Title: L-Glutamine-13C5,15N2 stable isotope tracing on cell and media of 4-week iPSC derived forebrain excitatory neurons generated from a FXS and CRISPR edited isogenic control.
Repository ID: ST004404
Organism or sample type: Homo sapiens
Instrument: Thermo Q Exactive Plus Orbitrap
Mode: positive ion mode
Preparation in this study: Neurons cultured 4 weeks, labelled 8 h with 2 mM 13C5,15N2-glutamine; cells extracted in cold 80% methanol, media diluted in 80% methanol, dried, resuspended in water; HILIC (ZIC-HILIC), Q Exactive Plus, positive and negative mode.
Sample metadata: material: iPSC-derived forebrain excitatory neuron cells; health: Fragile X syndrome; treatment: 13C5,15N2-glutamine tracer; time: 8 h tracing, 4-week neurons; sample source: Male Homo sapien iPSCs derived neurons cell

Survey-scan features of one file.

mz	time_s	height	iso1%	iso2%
275.104	410	1.1e5	-	-
154.087	410	9.5e4	-	-
429.101	412	2.4e5	-	-
455.185	412	1.9e5	-	-
242.019	412	1.7e5	-	-
445.165	412	1.6e5	-	-
184.108	412	6.7e4	-	-
113.071	413	8.3e5	-	-
172.097	413	2.3e5	-	-
286.104	413	1.8e5	-	-
118.123	413	1.4e5	-	-
150.103	413	1.3e5	-	-
252.164	413	1.1e5	-	-
285.069	413	9.2e4	-	-
147.055	413	8.9e4	-	-
267.072	413	8.4e4	-	-
196.108	413	7.7e4	-	-
124.076	413	7.1e4	-	-
376.175	415	4.3e5	-	-
122.076	415	1.3e5	-	-
137.107	415	1.3e5	-	-
228.196	415	1.0e5	-	-
708.510	415	9.2e4	-	-
340.259	415	9.1e4	-	-
143.118	415	8.4e4	-	-
170.093	415	8.3e4	-	-
405.199	415	7.8e4	-	-
248.027	416	2.3e5	-	-
122.086	416	2.1e5	-	-
200.058	416	1.3e5	-	-
396.126	416	1.0e5	-	-
195.113	416	8.7e4	-	-
99.067	416	8.5e4	-	-
101.071	417	3.3e5	-	-
85.077	417	3.2e5	-	-
187.144	417	1.7e5	-	-
125.038	417	1.6e5	-	-
162.098	419	5.8e5	-	-
360.180	419	5.4e5	-	-
343.190	419	3.6e5	23	-
162.133	419	3.5e5	-	-
244.064	419	3.3e5	-	-
162.091	419	3.0e5	-	-
155.082	419	2.0e5	-	-
197.129	419	1.2e5	-	-
124.041	419	1.2e5	-	-
165.102	419	1.1e5	-	-
146.165	419	1.1e5	-	-
105.103	419	9.0e4	-	-
186.112	419	8.9e4	-	-
192.086	420	5.9e5	-	-
148.097	420	5.0e5	-	-
144.982	420	4.8e5	-	-
98.097	420	4.6e5	-	-
89.108	420	2.2e5	-	-
116.144	420	2.0e5	-	-
97.992	420	1.4e5	-	-
186.076	420	1.4e5	-	-
193.134	420	1.3e5	-	-
237.196	420	1.2e5	-	-
134.118	420	1.2e5	-	-
87.056	420	1.2e5	-	-
173.092	420	1.1e5	-	-
156.102	420	9.8e4	-	-
400.244	420	8.2e4	-	-
163.110	422	1.0e6	-	-
102.092	422	8.3e5	-	-
164.067	422	6.6e5	-	-
128.954	422	6.2e5	-	-
73.077	422	5.4e5	-	-
333.169	422	4.3e5	-	-
103.039	422	3.6e5	-	-
136.087	422	3.4e5	-	-
85.029	422	1.4e5	-	-
108.056	422	1.2e5	-	-
115.095	422	1.2e5	-	-
284.331	422	1.0e5	-	-
181.097	422	1.0e5	-	-
84.056	422	9.8e4	-	-
180.102	422	8.2e4	-	-
286.958	422	5.6e4	-	-
123.041	423	8.7e5	-	-
139.018	423	5.1e5	-	-
278.101	423	3.4e5	-	-
146.980	423	2.4e5	-	-
416.373	423	2.4e5	-	-
204.087	423	2.0e5	-	-
146.118	423	1.1e5	-	-
193.144	423	1.1e5	-	-
361.183	423	9.9e4	-	-
112.059	423	6.7e4	-	-
162.099	425	5.7e5	-	-
162.128	425	4.2e5	-	-
100.051	425	1.9e5	-	-
144.928	425	1.8e5	-	-
166.064	425	1.3e5	-	-
339.264	425	1.1e5	-	-
178.098	425	9.4e4	-	-
140.107	425	8.6e4	-	-
85.040	425	8.3e4	-	-
98.072	426	9.0e5	-	-
101.108	426	3.0e5	-	-
188.092	426	1.9e5	-	-
179.093	426	1.3e5	-	-
220.133	426	1.1e5	-	-
455.185	426	1.0e5	-	-
124.076	426	1.0e5	-	-
130.123	426	9.9e4	-	-
320.098	426	9.7e4	-	-
213.160	426	8.4e4	-	-
120.056	426	8.3e4	-	-
153.077	426	7.9e4	-	-
275.103	426	7.8e4	-	-
281.142	426	6.2e4	-	-
166.045	427	1.8e5	-	-
122.060	427	1.1e5	-	-
182.092	427	1.1e5	-	-
119.086	427	1.1e5	-	-
165.102	427	1.0e5	-	-
302.114	427	9.2e4	-	-
225.991	429	2.7e5	-	-
174.128	429	1.8e5	-	-
421.104	429	1.4e5	-	-
353.068	429	1.3e5	-	-
101.116	429	9.9e4	-	-
142.098	429	9.7e4	-	-
126.128	429	8.9e4	-	-
133.076	429	7.0e4	-	-
204.009	430	9.9e5	-	-
96.081	430	7.3e5	8	11
75.027	430	5.1e5	-	-
298.103	430	3.4e5	-	-
375.063	430	2.3e5	-	-
404.152	430	2.3e5	-	-
280.103	430	2.2e5	-	-
397.045	430	2.1e5	-	-
353.081	430	2.1e5	-	-
428.275	430	1.8e5	-	-
229.049	430	1.4e5	-	-
387.161	430	1.4e5	-	-
375.050	430	1.4e5	-	-
150.128	430	1.2e5	-	-
377.140	430	1.1e5	-	-
124.042	430	1.1e5	-	-
182.118	430	8.2e4	-	-
325.085	430	6.9e4	-	-
181.008	432	3.0e5	-	-
175.108	432	3.0e5	-	-
129.066	432	2.1e5	-	-
340.099	432	1.5e5	-	-
192.069	432	1.1e5	-	-
244.030	432	1.0e5	-	-
167.050	432	9.6e4	-	-
112.112	432	9.1e4	-	-
201.160	432	8.8e4	-	-
417.376	432	8.4e4	-	-
167.053	433	2.5e5	-	-
464.111	433	9.5e4	-	-
164.082	433	9.3e4	-	-
286.129	435	3.1e5	-	-
284.197	435	2.6e5	-	-
166.047	435	2.3e5	-	-
152.082	435	2.0e5	-	-
143.154	435	2.0e5	-	-
301.093	435	1.1e5	-	-
127.123	435	1.0e5	-	-
167.118	435	6.7e4	-	-
466.189	436	7.1e5	-	-
267.174	436	6.0e5	-	-
509.195	436	4.0e5	-	-
531.177	436	2.6e5	-	-
476.209	436	2.3e5	-	-
353.191	436	1.6e5	-	-
212.084	436	1.6e5	-	-
163.075	436	1.4e5	-	-
203.139	436	1.1e5	-	-
442.129	436	7.5e4	-	-
246.133	436	6.0e4	-	-
166.122	436	5.7e4	-	-
95.086	436	5.4e4	-	-
299.065	437	4.7e5	-	-
207.080	437	2.4e5	-	-
213.094	437	1.7e5	-	-
237.090	437	1.6e5	-	-
212.105	437	1.3e5	-	-
300.159	437	1.2e5	-	-
235.092	437	1.1e5	-	-
268.104	437	1.0e5	-	-
315.038	437	1.0e5	-	-
488.170	437	8.8e4	-	-
284.163	439	3.3e5	-	-
241.102	439	2.6e5	-	-
366.062	439	2.4e5	-	-
293.056	439	2.1e5	-	-
432.080	439	1.9e5	-	-
200.008	439	7.8e4	-	-
126.075	439	5.1e4	-	-
208.064	440	6.1e5	-	-
292.085	440	5.0e5	-	-
214.099	440	2.5e5	-	-
216.087	440	1.7e5	-	-
367.149	440	1.1e5	-	-
127.050	440	8.8e4	-	-
180.066	440	7.8e4	-	-
196.007	440	7.1e4	-	-
165.077	440	6.1e4	-	-
228.087	442	6.9e5	-	-
178.123	442	4.1e5	-	-
218.102	442	3.0e5	-	-
80.948	442	2.9e5	-	-
244.064	442	2.6e5	-	-
198.011	442	2.0e5	-	-
212.105	442	1.9e5	-	-
212.087	442	1.6e5	-	-
325.052	442	1.4e5	-	-
400.244	442	8.9e4	-	-
172.043	442	7.7e4	-	-
188.128	442	6.8e4	-	-
160.116	442	6.4e4	-	-
186.149	442	6.3e4	-	-
715.063	443	3.7e5	-	-
192.087	443	3.6e5	-	-
294.118	443	2.7e5	-	-
340.047	443	2.0e5	-	-
446.054	443	1.9e5	-	-
156.984	443	1.4e5	-	-
177.043	443	1.3e5	-	-
285.046	443	1.3e5	-	-
448.051	443	1.3e5	-	-
210.076	443	1.2e5	-	-
179.041	443	1.2e5	-	-
208.082	443	1.1e5	-	-
313.176	443	1.1e5	-	-
385.095	443	1.1e5	-	-
391.053	443	1.0e5	-	-
393.051	443	9.0e4	-	-
82.945	443	8.8e4	-	-
184.030	443	8.5e4	-	-
174.076	443	7.8e4	-	-
186.076	445	9.8e5	9	-
713.067	445	4.5e5	-	-
711.069	445	4.0e5	-	-
338.050	445	3.2e5	-	-
717.060	445	2.3e5	-	-
497.059	445	2.0e5	-	-
709.072	445	1.9e5	-	-
499.057	445	1.9e5	-	-
501.053	445	1.8e5	-	-
182.033	445	1.8e5	-	-
336.053	445	1.7e5	-	-
444.056	445	1.7e5	-	-
112.076	445	1.6e5	-	-
198.076	445	1.3e5	-	-
194.010	445	1.3e5	-	-
265.105	445	1.3e5	-	-
156.066	445	8.7e4	-	-
144.066	446	1.0e6	-	-
282.133	446	5.0e5	-	-
239.139	446	4.7e5	-	-
386.092	446	3.4e5	-	-
200.092	446	2.3e5	-	-
388.107	446	1.8e5	-	-
174.998	446	1.8e5	-	-
236.113	446	1.6e5	-	-
200.165	446	8.8e4	-	-
158.154	447	9.1e5	10	-
266.123	447	5.6e5	-	-
214.108	447	3.3e5	-	-
236.104	447	2.9e5	-	-
263.070	447	2.0e5	-	-
178.074	447	2.0e5	-	-
231.145	447	1.3e5	-	-
248.113	447	1.1e5	-	-
215.094	447	9.7e4	-	-
168.113	447	9.2e4	-	-
122.097	447	8.7e4	-	-
174.113	447	6.9e4	-	-
226.108	449	6.8e5	-	-
403.132	449	3.2e5	-	-
164.092	449	1.5e5	-	-
493.206	449	1.4e5	-	-
233.107	449	1.2e5	-	-
236.998	449	1.2e5	-	-
101.116	449	1.1e5	-	-
114.128	449	1.0e5	-	-
137.107	449	8.6e4	-	-
178.086	449	8.2e4	-	-
326.082	450	7.6e5	11	-
205.068	450	4.4e5	-	-
381.150	450	2.7e5	-	-
342.056	450	1.3e5	-	-
71.033	450	9.8e4	-	-
70.781	450	8.5e4	-	-
146.081	452	5.1e5	-	-
515.189	452	4.8e5	-	-
114.055	452	4.6e5	-	-
134.081	452	1.6e5	-	-
144.138	452	1.5e5	-	-
229.130	452	1.4e5	-	-
340.064	452	1.3e5	-	-
251.054	452	8.6e4	-	-
274.090	453	5.5e5	-	-
347.094	453	2.8e5	-	-
542.199	453	2.7e5	-	-
354.079	453	2.6e5	-	-
414.177	453	2.3e5	-	-
525.209	453	1.9e5	-	-
471.187	453	1.2e5	-	-
469.171	453	1.1e5	-	-
492.150	455	9.1e5	15	-
307.026	455	8.6e5	-	-
85.029	455	3.9e5	-	-
184.058	455	3.7e5	-	-
470.167	455	3.5e5	-	-
262.128	455	3.4e5	-	-
472.183	455	2.7e5	-	-
195.106	455	2.6e5	-	-
247.140	455	2.4e5	-	-
491.153	455	2.4e5	-	-
306.030	455	2.3e5	-	-
495.075	455	2.3e5	-	-
469.079	455	2.0e5	-	-
255.134	455	1.3e5	-	-
260.110	455	1.2e5	-	-
187.108	455	1.2e5	-	-
520.217	455	1.1e5	-	-
508.123	455	9.4e4	-	-
277.062	456	6.7e5	-	-
70.529	456	2.1e5	-	-
503.226	456	1.0e5	-	-
294.154	457	7.7e5	-	-
302.114	457	3.3e5	-	-
382.110	457	2.9e5	-	-
280.043	457	2.8e5	-	-
250.568	457	1.7e5	-	-
200.184	457	1.7e5	-	-
219.027	457	1.2e5	-	-
177.095	457	1.2e5	-	-
638.243	457	1.0e5	-	-
112.040	457	9.8e4	-	-
222.122	457	7.7e4	-	-
85.029	459	9.6e5	-	-
178.071	459	4.3e5	-	-
276.144	459	4.0e5	-	-
221.063	459	3.9e5	-	-
264.054	459	3.2e5	-	-
579.151	459	3.0e5	-	-
165.055	459	2.7e5	-	-
484.151	459	1.7e5	-	-
188.071	459	1.3e5	-	-
167.049	459	1.3e5	-	-
380.104	459	1.3e5	-	-
367.150	459	1.2e5	-	-
125.038	459	9.8e4	-	-
356.155	460	1.0e6	-	-
244.079	460	9.8e5	-	-
253.105	460	6.7e5	-	-
406.079	460	3.0e5	-	-
759.214	460	2.8e5	-	-
275.103	460	2.6e5	-	-
747.226	460	2.4e5	-	-
374.111	460	2.3e5	-	-
159.076	460	1.9e5	-	-
210.568	460	1.5e5	-	-
261.121	460	1.3e5	-	-
167.154	460	1.3e5	-	-
280.169	460	1.2e5	-	-
312.111	460	1.2e5	-	-
97.076	462	1.0e6	-	-
120.062	462	8.8e5	-	-
98.060	462	7.4e5	-	-
585.175	462	6.8e5	36	-
124.079	462	6.6e5	-	-
216.087	462	4.9e5	-	-
120.059	462	4.7e5	-	-
260.071	462	4.4e5	-	-
285.125	462	4.2e5	-	-
172.116	462	3.9e5	-	-
309.165	462	3.0e5	-	-
203.139	462	2.8e5	-	-
395.088	462	2.7e5	-	-
428.149	462	2.6e5	-	-
602.189	462	2.4e5	-	-
208.082	462	2.2e5	-	-
158.165	462	2.2e5	-	-
120.023	462	2.1e5	-	-
188.092	462	2.0e5	-	-
203.058	462	1.2e5	-	-
216.066	462	9.3e4	-	-
125.071	463	8.6e5	-	-
308.115	463	8.2e5	-	-
146.081	463	6.9e5	-	-
97.029	463	5.5e5	-	-
379.102	463	3.9e5	-	-
476.191	463	3.9e5	-	-
383.116	463	3.4e5	-	-
259.573	463	3.3e5	-	-
180.062	463	3.2e5	-	-
280.103	463	3.2e5	-	-
289.092	463	2.8e5	-	-
